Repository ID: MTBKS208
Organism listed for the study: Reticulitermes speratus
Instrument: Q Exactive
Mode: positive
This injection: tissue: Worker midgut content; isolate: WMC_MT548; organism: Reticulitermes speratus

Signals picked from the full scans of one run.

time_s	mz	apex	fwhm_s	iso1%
1415	832.2415	2.7e4	21	-
1415	315.1414	2.5e4	93	-
1417	380.9481	2.6e4	26	-
1418	633.4606	8.7e4	13	38
1418	395.2767	3.0e4	35	-
1420	323.9315	3.2e4	14	-
1423	476.3066	3.1e4	51	-
1423	658.5107	2.5e4	34	-
1426	318.2275	2.3e4	76	-
1428	688.4997	5.7e4	18	56
1428	794.3247	2.6e4	48	-
1433	687.2018	2.6e4	19	-
1434	676.2980	3.1e4	173	-
1434	343.2843	2.6e4	155	-
1434	292.0283	2.5e4	46	-
1434	465.1449	2.4e4	33	-
1438	513.8427	3.5e4	16	-
1440	274.2739	2.7e4	58	-
1440	339.9044	2.4e4	11	-
1441	279.0417	2.7e4	32	-
1441	571.9054	2.4e4	11	-
1442	324.3259	9.2e4	14	25
1442	441.8883	2.5e4	81	-
1442	345.1310	2.5e4	20	-
1445	304.2651	5.3e4	13	-
1445	816.6413	3.7e4	15	-
1447	488.4464	7.9e4	46	-
1447	245.1747	2.6e4	18	-
1447	320.2068	2.4e4	36	-
1450	477.4418	4.1e4	11	-
1451	828.5159	2.7e4	37	-
1453	583.4186	3.0e4	33	-
1453	340.3939	2.4e4	25	-
1453	437.3238	2.4e4	25	-
1455	489.4496	3.0e4	33	-
1458	366.8659	3.3e4	86	-
1458	772.6146	3.1e4	14	-
1458	433.2143	2.4e4	30	-
1460	582.4155	6.8e4	31	-
1460	256.2270	3.1e4	13	-
1461	280.9343	2.3e4	9	-
1463	431.2382	2.9e4	26	-
1463	296.9709	2.5e4	20	-
1464	304.2665	5.7e4	48	-
1464	251.0369	3.9e4	14	-
1466	333.9743	3.2e4	32	-
1466	338.0089	2.4e4	46	-
1467	702.2138	1.3e5	12	62
1467	681.2534	3.6e4	21	-
1467	304.1900	2.6e4	11	-
1469	405.2999	7.7e4	46	37
1471	325.2920	9.5e4	99	23
1473	728.5884	3.4e4	10	-
1473	375.0066	2.5e4	13	-
1474	531.4500	5.8e4	10	-
1476	526.4105	5.6e4	8	-
1476	547.4239	4.6e4	10	-
1476	304.2625	3.8e4	15	-
1476	658.5102	2.8e4	25	-
1476	307.2561	2.6e4	70	-
1476	228.1495	2.4e4	12	-
1477	394.3527	2.8e4	38	-
1477	794.3245	2.3e4	8	-
1479	450.3942	3.5e4	11	-
1479	304.3061	2.6e4	21	-
1479	345.9396	2.5e4	25	-
1481	519.4886	6.6e4	11	27
1481	367.3570	3.1e4	34	-
1482	300.0241	2.4e4	18	-
1484	385.3677	2.7e4	24	-
1485	310.9773	2.6e4	11	-
1488	684.5618	3.3e4	9	-
1491	533.8422	3.9e4	10	-
1491	238.9072	2.5e4	81	-
1492	230.1237	3.4e4	32	-
1492	441.8883	2.4e4	50	-
1495	336.3260	5.3e4	22	-
1495	289.9900	2.8e4	48	-
1495	292.0284	2.5e4	22	-
1495	513.8426	2.4e4	14	-
1495	828.5164	2.3e4	40	-
1497	241.2037	2.5e4	54	-
1497	761.2207	2.5e4	47	-
1498	312.3261	3.2e4	41	-
1498	322.8682	3.0e4	51	-
1498	293.8840	2.3e4	155	-
1502	400.3786	6.2e4	46	-
1503	383.3520	6.1e4	36	-
1503	640.5363	3.8e4	15	-
1503	335.2221	2.8e4	45	-
1503	304.1760	2.5e4	16	-
1503	555.3535	2.4e4	10	-
1505	659.2678	1.4e5	12	43
1505	621.3108	1.4e5	11	34
1505	643.2928	6.4e4	11	-
1505	666.3691	3.6e4	11	-
1505	681.3685	3.5e4	10	-
1507	317.9357	2.3e4	20	-
1508	235.1905	2.6e4	28	-
1511	262.1652	2.5e4	124	-
1512	429.3727	5.1e4	13	-
1512	226.9515	2.7e4	23	-
1512	794.3249	2.6e4	45	-
1512	295.1492	2.5e4	26	-
1519	357.2358	4.1e4	32	-
1519	265.1320	3.4e4	92	-
1519	401.7636	2.4e4	20	-
1520	596.5098	2.4e4	11	-
1522	349.9973	2.9e4	45	-
1522	338.0089	2.7e4	52	-
1522	784.4902	2.6e4	84	-
1524	474.1356	4.3e4	92	-
1525	477.4419	2.9e4	13	-
1525	239.0083	2.5e4	59	-
1527	350.3417	6.5e4	10	36
1527	315.1414	3.0e4	31	-
1528	386.2539	3.0e4	22	-
1528	335.9715	2.5e4	31	-
1528	658.5101	2.4e4	34	-
1530	565.3626	2.5e4	78	-
1532	282.9048	2.7e4	45	-
1532	293.8841	2.3e4	35	-
1534	570.4578	3.9e4	54	-
1534	328.0114	3.2e4	22	-
1535	302.9337	4.2e4	36	-
1535	552.4840	3.0e4	11	-
1537	312.3260	1.4e5	11	-
1537	285.2060	3.2e4	25	-
1537	459.2692	3.1e4	24	-
1537	761.2209	2.6e4	20	-
1537	681.2534	2.5e4	67	-
1539	327.2529	1.5e5	28	21
1539	464.3737	7.3e4	22	31
1539	516.4261	6.3e4	20	-
1539	478.4258	6.1e4	11	-
1539	479.4290	3.5e4	7	-
1539	264.9760	2.7e4	23	-
1539	239.1429	2.7e4	11	-
1541	475.3576	1.2e5	15	37
1541	458.1616	6.4e4	205	-
1541	617.2798	4.2e4	11	-
1541	438.3787	3.6e4	11	-
1541	304.1928	3.0e4	18	-
1541	300.0242	2.7e4	30	-
1541	306.8941	2.5e4	56	-
1541	251.1642	2.4e4	27	-
1543	499.3320	1.7e5	13	32
1543	653.4159	3.6e4	17	-
1543	313.3293	2.9e4	11	-
1543	295.1495	2.4e4	25	-
1545	423.2519	4.6e4	9	-
1545	480.3011	3.0e4	9	-
1545	247.1045	2.6e4	20	-
1545	289.9898	2.6e4	22	-
1547	327.0779	5.5e4	193	-
1547	252.8823	2.4e4	17	-
1548	227.0703	8.0e4	443	-
1548	355.1055	5.0e4	42	-
1548	343.1731	4.1e4	121	-
1550	311.9302	5.9e4	445	-
1552	468.3043	1.1e5	17	-
1552	463.3209	1.1e5	12	-
1552	279.0934	1.1e5	21	-
1552	511.8295	9.8e4	41	34
1552	288.9221	9.7e4	324	-
1552	453.2064	8.6e4	14	-
1552	490.3175	7.7e4	21	-
1552	393.0657	6.5e4	17	-
1552	318.9075	5.3e4	29	-
1552	251.1492	4.8e4	25	-
1552	499.2053	4.6e4	36	-
1552	476.3069	4.4e4	30	-
1554	482.3522	1.4e5	14	49
1554	564.3591	1.2e5	41	-
1554	371.1011	1.1e5	15	-
1554	446.2914	9.6e4	14	-
1554	295.9565	9.0e4	560	-
1554	506.2561	7.1e4	12	-
1554	500.4264	7.1e4	10	-
1554	238.0151	7.0e4	63	-
1554	494.2499	6.8e4	27	-
1554	466.3740	6.8e4	10	-
1554	436.1796	6.6e4	39	-
1554	872.5425	6.1e4	42	-
1554	487.2879	5.4e4	12	-
1554	236.9085	5.3e4	15	-
1554	609.3889	4.8e4	19	-
1554	225.1023	4.7e4	49	-
1554	244.1908	3.9e4	19	-
1556	511.3686	1.7e5	12	-
1556	303.3046	1.5e5	10	-
1556	423.2754	1.4e5	17	-
1556	401.2621	1.3e5	12	-
1556	282.2790	1.2e5	10	-
1556	565.3039	9.9e4	10	-
1556	533.3409	9.3e4	14	101
1556	383.4000	8.7e4	14	-
1556	574.2433	8.2e4	10	-
1556	437.2701	8.1e4	12	-
1556	379.2489	7.7e4	19	-
